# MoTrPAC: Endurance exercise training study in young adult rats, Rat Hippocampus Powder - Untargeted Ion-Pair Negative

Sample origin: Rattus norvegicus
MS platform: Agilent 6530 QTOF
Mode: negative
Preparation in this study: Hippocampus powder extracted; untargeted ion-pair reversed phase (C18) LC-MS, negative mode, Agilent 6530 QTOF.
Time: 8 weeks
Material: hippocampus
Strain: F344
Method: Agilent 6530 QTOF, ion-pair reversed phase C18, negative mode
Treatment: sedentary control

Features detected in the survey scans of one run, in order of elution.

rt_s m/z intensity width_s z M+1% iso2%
907 711.384 1.1e3 10 - - -
907 788.614 1.1e3 21 - - -
908 1137.631 2.3e3 5 1 57 -
908 629.245 1.9e3 9 - - -
908 381.233 1.8e3 6 - - -
908 388.253 1.6e3 5 - - -
908 799.198 1.2e3 6 - - -
909 679.247 4.2e3 6 1 35 -
909 764.223 2.9e3 6 - - -
909 573.423 2.8e3 7 1 47 -
909 983.210 2.4e3 5 - - -
909 834.533 2.3e3 6 1 52 -
909 1004.619 1.9e3 5 1 61 -
909 718.354 1.5e3 6 - - -
909 469.029 1.2e3 24 - - -
909 676.271 1.1e3 11 - - -
909 556.983 1.1e3 11 - - -
909 708.406 1.0e3 17 - - -
910 741.809 3.8e3 16 - - -
910 826.787 3.4e3 16 - - -
910 1166.696 2.9e3 18 - - -
910 1081.719 2.9e3 16 - - -
910 591.293 2.4e3 7 - - -
910 849.201 2.3e3 6 - - -
910 934.177 1.9e3 13 - - -
910 575.375 1.9e3 17 - - -
910 573.308 1.7e3 8 1 48 -
910 1019.154 1.6e3 6 - - -
910 1104.132 1.3e3 7 - - -
910 457.400 1.2e3 4 - - -
910 651.079 9.8e2 14 - - -
910 814.257 9.8e2 6 - - -
911 996.742 3.4e3 17 - - -
911 743.410 1.4e3 8 - - -
911 431.278 1.2e3 6 - - -
911 729.394 1.2e3 13 - - -
911 737.399 1.0e3 9 - - -
912 526.297 3.4e3 7 1 36 -
912 570.329 2.6e3 18 - - -
912 425.258 1.8e3 7 - - -
912 741.397 1.2e3 8 - - -
912 390.312 1.1e3 37 - - -
913 911.764 3.4e3 16 - - -
913 716.257 2.5e3 6 - - -
913 670.393 2.3e3 9 - - -
913 801.233 2.2e3 5 - - -
913 971.193 1.8e3 5 - - -
913 432.216 1.7e3 8 - - -
913 1056.166 1.5e3 8 - - -
913 1141.143 1.4e3 5 - - -
913 646.371 1.0e3 6 - - -
913 554.006 1.0e3 32 - - -
914 924.372 4.4e3 5 1 37 -
914 923.246 4.3e3 5 1 41 -
914 563.271 3.3e3 7 - - -
914 527.336 3.0e3 8 - - -
914 673.368 2.8e3 9 1 43 -
914 1178.178 2.1e3 6 - - -
914 458.349 2.0e3 7 - - -
914 631.335 1.9e3 18 - - -
914 461.321 1.7e3 7 - - -
914 733.227 1.7e3 5 - - -
914 886.210 1.6e3 6 1 59 -
914 568.325 1.5e3 15 - - -
914 549.320 1.5e3 5 - - -
914 772.362 1.3e3 6 - - -
914 946.351 9.8e2 6 - - -
914 953.042 9.8e2 16 - - -
915 665.340 4.3e3 7 1 47 -
915 687.384 4.1e3 7 1 42 -
915 1008.225 3.9e3 5 1 31 -
915 481.331 2.9e3 4 1 39 -
915 684.409 2.9e3 7 1 37 -
915 1093.201 2.7e3 5 1 31 -
915 543.326 1.8e3 7 - - -
915 316.921 1.7e3 18 - - -
915 1026.318 1.5e3 8 - - -
915 469.285 1.4e3 11 - - -
915 760.424 1.4e3 8 - - -
915 723.382 1.1e3 15 - - -
916 537.256 4.0e3 6 - - -
916 534.282 2.4e3 8 - - -
916 528.474 2.3e3 15 1 42 -
916 622.235 2.1e3 4 - - -
916 707.211 1.5e3 8 - - -
916 792.187 1.2e3 5 - - -
916 387.027 1.1e3 21 - - -
916 526.459 1.1e3 6 - - -
916 652.388 1.1e3 13 - - -
916 877.167 9.9e2 6 - - -
917 724.303 4.1e3 9 1 26 -
917 1019.651 2.2e3 6 1 60 -
917 1041.635 1.5e3 7 - - -
917 1117.566 1.4e3 5 - - -
917 1023.644 1.3e3 6 - - -
917 727.411 1.1e3 7 - - -
917 970.135 1.0e3 5 - - -
917 1126.610 1.0e3 9 - - -
918 950.387 3.0e3 6 1 44 -
918 983.211 2.9e3 10 - - -
918 141.017 1.1e3 17 - - -
919 722.535 4.3e3 5 1 43 11
919 718.353 3.6e3 9 1 36 -
919 809.280 3.1e3 7 1 33 -
919 1134.655 3.0e3 7 1 66 -
919 227.202 2.9e3 5 - - -
919 540.335 2.8e3 8 - - -
919 143.992 2.7e3 13 - - -
919 806.304 2.5e3 8 - - -
919 530.305 2.0e3 8 - - -
919 312.177 2.0e3 9 - - -
919 1131.679 2.0e3 7 1 74 -
919 820.515 1.8e3 9 - - -
919 1032.590 1.7e3 8 - - -
919 803.330 1.6e3 6 - - -
919 891.282 1.2e3 9 - - -
920 1045.666 2.5e3 7 1 80 29
920 461.292 2.0e3 7 - - -
920 894.257 1.8e3 8 - - -
920 1152.629 1.6e3 6 1 78 -
920 607.338 1.2e3 3 - - -
920 441.204 1.2e3 6 - - -
920 1023.485 1.1e3 12 1 59 -
921 572.317 3.8e3 6 1 33 -
921 484.365 1.9e3 6 - - -
921 569.342 1.8e3 8 - - -
921 806.502 1.5e3 8 - - -
921 696.409 1.2e3 6 - - -
921 912.227 1.2e3 8 - - -
921 984.214 1.2e3 21 - - -
921 472.237 9.9e2 8 - - -
922 1052.334 1.9e3 8 1 65 34
922 742.270 1.5e3 6 - - -
922 1067.647 1.5e3 8 1 67 -
922 827.248 1.3e3 11 - - -
922 1143.579 1.1e3 13 1 84 -
923 973.626 3.1e3 13 1 70 31
923 1058.604 1.8e3 8 1 70 -
923 733.227 1.7e3 8 - - -
924 544.282 1.6e3 18 - - -
924 818.205 1.6e3 6 - - -
924 421.236 1.3e3 9 - - -
924 903.182 1.2e3 8 - - -
924 682.374 1.1e3 13 - - -
924 988.158 1.1e3 7 - - -
925 999.641 3.3e3 6 1 43 -
925 1075.694 2.6e3 14 1 60 -
925 663.365 2.5e3 10 - - -
925 648.250 2.0e3 12 - - -
925 613.287 1.9e3 10 - - -
925 1084.620 1.8e3 6 1 58 -
925 729.384 1.5e3 8 1 70 -
925 744.370 1.4e3 6 1 63 -
925 395.249 1.2e3 8 - - -
925 552.335 1.1e3 9 - - -
925 698.267 1.1e3 5 - - -
925 713.401 1.1e3 12 - - -
925 1071.681 1.1e3 6 - - -
926 1178.179 4.1e3 11 1 35 -
926 1189.662 3.8e3 6 1 61 21
926 633.353 2.9e3 8 - - -
926 1101.708 2.0e3 4 1 42 -
926 750.319 1.7e3 10 1 62 -
926 774.566 1.6e3 6 1 46 -
926 630.377 1.5e3 8 - - -
926 566.348 1.5e3 5 - - -
926 832.320 1.4e3 8 - - -
926 678.400 1.1e3 16 - - -
926 835.296 1.1e3 10 - - -
926 399.322 1.0e3 10 - - -
927 389.309 3.1e3 34 - - -
927 511.303 2.4e3 5 - - -
927 1094.201 1.8e3 11 1 35 -
927 506.324 1.7e3 8 - - -
927 571.335 1.1e3 20 - - -
927 491.325 9.9e2 11 - - -
927 474.978 9.8e2 29 - - -
928 822.568 3.8e3 6 1 72 -
928 491.239 2.7e3 6 - - -
928 747.343 1.9e3 9 1 45 -
928 338.194 1.0e3 7 - - -
928 631.375 1.0e3 6 - - -
929 494.214 2.7e3 5 - - -
929 655.474 1.7e3 5 - - -
929 681.370 1.6e3 9 - - -
929 677.454 1.5e3 4 - - -
929 576.216 1.5e3 4 - - -
929 678.458 1.3e3 4 - - -
929 497.188 1.2e3 4 - - -
929 634.356 1.1e3 16 - - -
929 707.395 1.1e3 8 - - -
929 509.145 1.0e3 4 - - -
930 684.299 4.3e3 6 1 28 -
930 769.276 2.6e3 5 - - -
930 854.255 1.6e3 5 - - -
930 725.323 1.6e3 7 - - -
930 253.217 1.3e3 12 - - -
930 939.232 1.2e3 7 - - -
930 963.523 1.0e3 13 - - -
931 483.300 1.2e3 8 - - -
932 653.454 3.8e3 5 1 36 -
932 606.239 2.3e3 6 - - -
932 579.439 1.7e3 4 - - -
932 861.171 1.6e3 7 - - -
932 608.320 1.3e3 7 - - -
932 568.316 1.1e3 11 - - -
932 1116.104 9.8e2 6 - - -
933 521.262 3.5e3 6 - - -
933 776.195 1.7e3 6 - - -
933 634.220 1.6e3 7 - - -
933 654.359 1.1e3 6 - - -
933 994.537 1.1e3 5 - - -
933 738.433 1.1e3 7 1 55 -
933 906.581 1.0e3 7 - - -
933 633.527 1.0e3 6 - - -
933 495.305 9.8e2 20 - - -
934 552.217 4.3e3 7 - - -
934 796.437 3.9e3 6 1 53 -
934 549.242 3.5e3 8 1 33 -
934 558.262 3.5e3 5 1 33 -
934 555.191 3.1e3 8 1 37 -
934 558.167 3.1e3 7 - - -
934 1037.682 2.2e3 5 - - -
934 909.558 2.1e3 6 1 62 -
934 640.167 1.9e3 5 - - -
934 743.443 1.6e3 6 - - -
934 883.543 1.5e3 6 - - -
934 691.217 1.5e3 8 - - -
934 643.235 1.3e3 5 - - -
934 884.390 1.3e3 4 1 54 -
934 886.192 1.0e3 7 - - -
934 762.507 1.0e3 5 - - -
935 631.255 3.6e3 8 - - -
935 485.145 3.5e3 7 1 26 -
935 799.413 3.1e3 6 1 70 -
935 716.235 2.3e3 6 - - -
935 637.195 1.9e3 7 - - -
935 1040.657 1.8e3 5 1 89 -
935 801.214 1.7e3 5 - - -
935 726.392 1.6e3 8 - - -
935 546.283 1.4e3 8 - - -
935 971.867 1.2e3 9 1 95 55
935 946.151 1.1e3 7 - - -
935 793.462 1.1e3 8 - - -
935 971.173 1.1e3 7 - - -
935 794.462 1.0e3 5 - - -
935 578.346 9.9e2 10 - - -
936 609.278 3.2e3 6 1 35 -
936 390.268 2.0e3 5 - - -
937 511.305 3.0e3 6 1 36 -
937 609.349 1.3e3 11 - - -
937 553.220 1.3e3 6 - - -
937 873.501 1.2e3 7 1 67 -
938 601.419 4.2e3 6 1 48 -
938 788.521 3.7e3 6 1 50 -
938 957.633 1.3e3 6 1 37 -
938 520.313 1.3e3 8 - - -
938 541.328 1.3e3 11 - - -
938 698.391 9.8e2 11 - - -
939 925.605 3.0e3 6 1 55 27
939 1032.565 2.7e3 6 1 50 -
939 947.585 2.4e3 6 1 64 -
939 1117.542 2.1e3 6 1 72 -
939 605.455 1.8e3 4 1 48 -
939 364.210 1.3e3 5 - - -
939 711.284 1.1e3 8 - - -
939 1154.405 1.0e3 9 - - -
940 571.337 2.9e3 9 1 52 -
940 626.308 1.9e3 9 1 47 -
940 629.282 1.9e3 9 - - -
940 361.237 1.7e3 4 - - -
940 589.391 1.3e3 26 - - -
940 806.618 1.3e3 17 1 55 -
940 714.257 1.3e3 9 - - -
940 495.300 9.9e2 30 - - -
941 568.356 2.6e3 13 - - -
941 634.339 2.3e3 9 - - -
941 279.233 1.4e3 5 - - -
942 567.342 3.7e3 7 - - -
942 564.367 2.5e3 8 - - -
942 565.368 1.6e3 5 - - -
943 941.535 9.9e2 12 - - -
945 543.341 3.3e3 10 1 48 -
945 480.310 3.0e3 7 1 42 -
945 438.298 1.2e3 11 - - -
945 565.287 1.1e3 5 - - -
946 952.402 2.2e3 6 1 56 -
946 627.432 1.8e3 8 - - -
946 923.526 1.2e3 20 - - -
946 798.274 1.0e3 8 - - -
947 540.365 2.2e3 12 - - -
947 628.318 1.2e3 16 - - -
947 1083.720 1.0e3 18 - - -
947 736.056 9.8e2 29 - - -
948 755.307 2.1e3 8 - - -
948 545.290 1.1e3 13 - - -
949 868.558 1.0e3 11 - - -
950 525.295 1.7e3 10 - - -
950 597.356 9.8e2 11 - - -
951 329.247 1.5e3 12 - - -
951 1032.367 1.4e3 10 - - -
951 596.356 1.4e3 12 - - -
952 569.357 3.7e3 8 1 34 -
952 566.382 2.0e3 11 1 38 -
952 1122.996 1.8e3 20 - - -
954 715.417 2.3e3 11 1 41 -
954 701.399 1.3e3 9 1 48 -
954 908.533 1.3e3 8 - - -
954 610.375 1.2e3 8 - - -
954 800.396 1.2e3 8 - - -
954 608.391 1.1e3 7 1 47 -
954 390.312 1.0e3 30 - - -
954 1033.371 1.0e3 11 - - -
955 712.439 1.6e3 9 - - -
955 904.555 1.3e3 13 - - -
955 751.417 1.1e3 8 - - -
957 735.242 4.4e3 7 1 36 -
957 820.219 4.3e3 7 1 30 -
957 990.176 3.0e3 7 1 50 -
957 562.313 3.0e3 8 1 36 -
957 905.198 2.9e3 7 1 36 -
957 1160.131 2.4e3 5 1 33 -
957 562.356 2.0e3 10 - - -
957 574.332 1.1e3 10 - - -
957 898.508 1.1e3 14 - - -
958 1075.152 2.7e3 5 1 42 -
958 562.359 2.4e3 10 1 56 -
958 552.354 2.3e3 8 1 32 -
958 415.306 1.4e3 17 - - -
958 283.263 1.1e3 15 - - -
958 644.315 1.0e3 4 - - -
959 1003.673 2.2e3 6 1 65 -
959 1088.651 1.6e3 6 1 59 -
959 494.330 1.2e3 10 - - -
960 746.385 1.1e3 10 - - -
961 1193.691 3.6e3 7 1 66 24
961 749.357 1.8e3 10 1 55 -
961 508.339 1.5e3 10 - - -
961 1051.514 1.3e3 12 1 52 -
962 504.216 2.8e3 8 1 24 -
962 752.331 2.2e3 9 1 40 -
962 506.326 2.1e3 9 - - -
962 837.310 1.6e3 9 - - -
962 583.466 1.6e3 8 - - -
962 305.249 1.5e3 5 - - -
962 945.575 1.3e3 5 - - -
962 948.549 1.0e3 8 - - -
963 618.432 2.3e3 6 1 53 -
963 860.599 2.1e3 7 - - -
963 863.575 1.9e3 7 1 59 -
963 501.243 1.7e3 9 - - -
963 507.192 1.7e3 8 - - -
963 592.169 1.3e3 5 - - -
963 437.144 1.3e3 7 - - -
963 588.360 1.2e3 8 - - -
964 615.459 3.7e3 6 1 42 -
964 425.188 2.4e3 7 1 25 -
964 1062.020 1.9e3 4 - - -
964 923.864 1.5e3 8 1 73 -
964 811.675 1.3e3 6 - - -
964 586.528 1.2e3 8 - - -
964 700.433 1.2e3 4 - - -
965 586.219 1.6e3 8 - - -
965 824.605 1.4e3 36 - - -
966 608.393 3.7e3 8 1 36 -
967 696.346 1.5e3 10 1 38 -
967 781.325 1.1e3 7 1 45 -
968 866.300 2.0e3 9 1 34 -
968 887.580 1.1e3 23 - - -
969 669.456 1.1e3 12 - - -
970 559.471 4.5e3 7 1 49 -
970 413.267 2.0e3 5 1 29 -
970 641.473 1.2e3 5 1 45 -
970 609.482 1.1e3 10 - - -
970 906.014 1.1e3 33 - - -
970 612.235 1.0e3 10 - - -
971 448.230 4.5e3 9 1 27 -
971 451.205 3.0e3 8 1 48 -
971 804.616 3.0e3 8 1 68 -
971 670.465 2.7e3 5 1 28 -
971 537.489 2.6e3 7 - - -
971 416.242 2.6e3 6 1 26 -
971 667.489 2.0e3 7 1 47 -
971 316.921 1.9e3 55 - - -
971 732.453 1.3e3 13 1 45 -
972 635.502 3.4e3 5 1 44 -
972 530.233 2.6e3 8 1 35 -
972 527.257 1.6e3 9 - - -
972 533.208 1.6e3 6 1 28 -
972 463.160 1.5e3 11 - - -
972 752.465 1.2e3 5 - - -
973 445.255 4.4e3 8 1 31 -
973 611.543 1.7e3 10 1 37 -
973 536.183 1.1e3 7 - - -
974 949.879 1.2e3 12 1 78 65
975 1124.207 1.3e3 7 - - -
975 886.577 1.2e3 19 - - -
975 835.050 9.8e2 60 - - -
976 719.248 3.2e3 7 1 21 -
976 634.270 2.9e3 8 - - -
